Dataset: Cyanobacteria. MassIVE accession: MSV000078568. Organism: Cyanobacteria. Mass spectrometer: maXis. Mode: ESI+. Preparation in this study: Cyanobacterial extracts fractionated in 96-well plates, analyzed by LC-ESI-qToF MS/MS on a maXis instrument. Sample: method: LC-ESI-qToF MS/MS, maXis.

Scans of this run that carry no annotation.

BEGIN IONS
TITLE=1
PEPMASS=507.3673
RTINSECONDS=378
105.031 52
127.034 99
171.062 54
173.929 53
183.100 57
206.155 56
220.119 67
266.906 56
282.902 77
361.666 62
367.098 55
376.652 58
381.187 67
387.182 64
421.259 53
429.660 53
504.285 100
505.729 74
END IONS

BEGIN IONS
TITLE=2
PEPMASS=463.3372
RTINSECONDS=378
114.032 66
159.117 71
165.090 70
174.057 64
186.089 69
195.108 73
213.124 75
242.289 73
260.139 79
313.131 64
337.164 100
347.652 74
377.186 70
403.165 70
415.184 64
420.153 74
428.687 69
437.175 70
END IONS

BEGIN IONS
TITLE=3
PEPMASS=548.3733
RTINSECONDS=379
123.115 36
141.052 47
193.048 40
221.037 37
249.121 54
265.118 44
284.154 43
321.177 49
349.170 72
396.715 48
414.681 47
442.140 41
465.245 100
503.700 38
530.371 54
540.286 43
544.173 37
546.395 67
END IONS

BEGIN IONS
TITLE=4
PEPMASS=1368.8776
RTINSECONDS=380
695.377 100
696.379 47
697.385 14
END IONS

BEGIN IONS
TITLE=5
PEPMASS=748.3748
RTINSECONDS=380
113.063 47
224.085 81
288.164 66
339.151 62
460.205 88
495.191 43
503.227 64
633.238 51
651.266 49
704.297 54
712.334 59
715.736 44
726.350 100
727.356 97
728.353 77
730.316 62
736.831 57
745.361 72
END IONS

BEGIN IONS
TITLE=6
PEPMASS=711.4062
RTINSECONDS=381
163.074 19
199.103 17
263.138 18
264.085 17
264.166 17
294.095 18
325.166 17
328.151 18
479.184 17
481.206 26
495.210 18
586.263 18
694.352 18
696.327 100
697.330 44
698.338 71
707.375 18
708.392 19
END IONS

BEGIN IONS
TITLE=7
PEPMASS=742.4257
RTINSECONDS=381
180.101 15
294.188 13
328.136 11
340.188 24
358.202 12
376.165 38
394.176 28
396.171 13
398.146 11
549.253 14
628.338 11
694.309 12
724.354 100
725.354 45
726.357 33
727.357 16
728.361 11
740.332 13
END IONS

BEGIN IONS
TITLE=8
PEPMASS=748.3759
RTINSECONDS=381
160.077 40
249.081 39
295.124 50
321.143 87
339.153 91
460.206 100
503.214 42
595.201 37
616.289 35
651.265 86
651.306 37
653.239 38
668.321 39
693.269 35
712.342 97
713.344 60
726.359 37
745.408 35
END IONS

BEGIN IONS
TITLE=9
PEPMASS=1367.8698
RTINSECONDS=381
695.377 100
696.379 50
697.380 19
END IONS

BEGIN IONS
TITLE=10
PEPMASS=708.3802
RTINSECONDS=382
135.078 37
163.145 30
165.126 29
229.144 31
233.031 28
247.172 31
266.120 33
390.658 37
412.220 35
528.747 29
565.573 29
571.220 34
589.398 33
622.665 37
625.245 29
694.320 44
696.269 30
708.388 100
END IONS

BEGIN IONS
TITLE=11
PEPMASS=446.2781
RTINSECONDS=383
105.070 74
119.047 68
131.085 71
174.078 100
177.158 79
201.132 73
242.133 68
251.133 85
278.133 70
363.230 67
364.073 77
405.185 68
407.022 74
417.111 95
418.209 80
425.155 65
426.169 71
430.663 82
END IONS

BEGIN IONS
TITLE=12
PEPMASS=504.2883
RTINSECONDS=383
133.085 12
155.067 32
165.085 12
207.036 11
220.119 10
224.109 12
231.079 11
240.961 11
279.189 20
376.107 10
380.162 12
383.144 11
473.032 14
474.737 17
475.249 21
488.480 13
497.231 13
504.283 100
END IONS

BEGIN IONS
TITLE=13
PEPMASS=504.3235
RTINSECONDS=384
142.132 87
142.913 71
185.136 66
241.029 63
242.093 100
284.944 70
389.836 67
402.753 66
421.215 86
426.087 63
441.048 67
457.764 73
471.285 74
474.741 66
475.223 74
484.741 69
485.249 84
502.802 66
END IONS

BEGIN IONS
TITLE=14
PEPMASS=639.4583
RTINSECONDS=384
121.066 83
158.177 83
185.049 79
216.094 90
244.125 79
267.140 95
330.954 100
359.218 95
393.089 71
399.175 85
528.734 85
536.356 71
570.724 90
591.334 71
592.795 81
620.934 91
634.048 76
637.314 88
END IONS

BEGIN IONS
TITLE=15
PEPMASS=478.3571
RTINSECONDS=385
109.060 42
149.097 46
188.913 50
211.061 43
213.077 58
223.032 55
265.118 48
343.184 51
380.193 43
409.212 54
420.687 55
431.712 48
434.256 48
448.265 53
449.272 65
450.281 100
475.741 52
475.801 52
END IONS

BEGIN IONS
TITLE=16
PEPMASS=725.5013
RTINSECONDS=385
116.080 15
296.163 22
298.182 14
310.122 16
324.160 11
360.136 19
378.144 12
380.150 11
472.240 12
598.343 41
599.340 22
612.370 11
676.300 12
708.325 100
709.328 38
710.324 23
711.322 19
712.343 13
END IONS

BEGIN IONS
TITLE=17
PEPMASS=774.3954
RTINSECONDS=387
55.051 48
91.057 41
210.115 50
253.098 51
305.095 44
324.159 47
337.173 42
508.187 47
521.205 52
677.299 46
688.261 45
730.319 60
732.229 55
752.367 100
753.381 62
754.389 81
756.316 61
772.324 50
END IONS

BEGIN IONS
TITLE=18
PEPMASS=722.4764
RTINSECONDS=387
104.073 13
179.139 12
214.087 12
224.049 12
233.122 13
274.139 13
360.131 13
379.290 13
419.178 18
497.258 17
598.352 29
599.356 20
619.348 16
677.305 15
704.409 41
705.420 28
708.323 100
709.328 43
END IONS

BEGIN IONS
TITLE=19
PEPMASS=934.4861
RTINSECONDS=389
352.245 33
659.276 44
736.241 66
737.249 38
738.246 26
746.219 25
764.243 61
765.247 56
833.365 51
834.314 100
836.309 25
872.403 43
873.413 24
916.404 64
917.395 59
930.413 46
931.449 40
932.428 35
END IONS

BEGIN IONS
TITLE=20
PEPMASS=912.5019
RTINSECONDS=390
295.096 19
359.159 20
377.171 36
378.173 21
521.208 23
539.206 32
631.312 28
675.302 25
693.315 25
742.259 26
794.326 39
812.343 27
832.413 18
876.408 57
877.411 36
894.421 100
895.419 64
896.433 25
END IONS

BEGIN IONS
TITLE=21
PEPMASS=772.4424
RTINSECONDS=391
116.068 13
152.112 10
170.123 14
196.095 55
197.096 9
200.105 9
265.146 12
276.158 11
310.159 11
392.157 15
754.368 100
755.367 13
756.370 33
757.377 29
758.383 11
768.373 10
769.355 10
770.391 14
END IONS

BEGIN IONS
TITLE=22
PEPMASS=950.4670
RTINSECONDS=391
197.077 54
276.164 58
280.106 48
370.179 48
434.389 51
494.690 58
506.071 53
531.288 56
556.292 64
852.293 51
864.403 49
872.564 53
888.419 75
892.799 56
932.364 61
948.399 54
948.442 100
948.709 49
END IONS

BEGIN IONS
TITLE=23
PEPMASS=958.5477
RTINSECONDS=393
309.108 41
377.171 32
395.183 60
396.189 37
539.220 37
552.177 32
621.248 45
689.321 50
690.323 32
707.321 34
708.336 43
721.350 39
722.341 36
723.353 34
739.355 100
740.359 58
741.358 48
940.449 37
END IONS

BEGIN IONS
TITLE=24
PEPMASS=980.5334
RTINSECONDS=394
205.089 10
235.136 10
342.180 9
379.926 10
401.243 11
582.281 10
634.378 11
761.341 100
762.345 50
763.339 23
763.468 10
885.978 11
963.496 15
964.460 11
968.485 12
976.484 12
977.487 10
978.425 15
END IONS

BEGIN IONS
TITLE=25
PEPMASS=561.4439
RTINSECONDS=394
166.154 56
226.152 56
234.864 78
249.123 100
264.119 53
273.149 58
277.179 54
295.124 57
337.675 54
349.964 59
363.180 53
385.860 56
388.260 57
419.065 56
425.472 71
477.144 57
493.123 59
546.236 63
END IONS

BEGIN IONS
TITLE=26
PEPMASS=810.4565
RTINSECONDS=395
250.145 33
339.149 14
362.223 12
365.228 12
578.268 13
621.247 17
676.320 13
762.337 35
764.337 13
765.350 15
790.351 26
791.373 15
792.378 47
793.385 42
794.392 22
795.398 13
806.357 12
808.373 100
END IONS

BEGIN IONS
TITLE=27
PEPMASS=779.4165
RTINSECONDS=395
104.074 46
176.122 52
188.078 48
220.091 60
289.145 49
307.122 52
553.299 57
578.364 44
619.308 60
630.829 48
678.284 100
698.139 45
759.377 58
762.352 83
764.353 53
775.336 47
776.354 79
777.362 56
END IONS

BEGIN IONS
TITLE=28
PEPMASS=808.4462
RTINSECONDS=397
250.145 25
360.135 23
621.257 25
639.247 23
651.262 31
762.336 100
763.337 37
764.337 45
766.341 32
790.378 37
791.360 24
792.381 59
793.386 40
794.390 62
795.391 25
804.360 36
805.350 21
806.360 63
END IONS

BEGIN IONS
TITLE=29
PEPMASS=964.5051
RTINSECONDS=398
198.111 24
225.108 24
261.116 22
332.146 23
362.161 22
376.159 22
378.151 23
435.356 40
705.345 22
719.283 23
796.872 23
866.304 23
904.355 23
944.423 26
959.432 32
960.469 68
961.464 45
962.400 100
END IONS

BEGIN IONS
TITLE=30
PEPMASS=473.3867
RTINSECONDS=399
163.146 58
209.138 60
219.036 53
227.098 53
275.125 60
277.132 55
293.021 56
314.099 52
316.159 59
323.181 67
369.143 59
392.674 58
399.235 55
403.156 81
421.221 59
428.172 58
454.317 80
471.312 100
END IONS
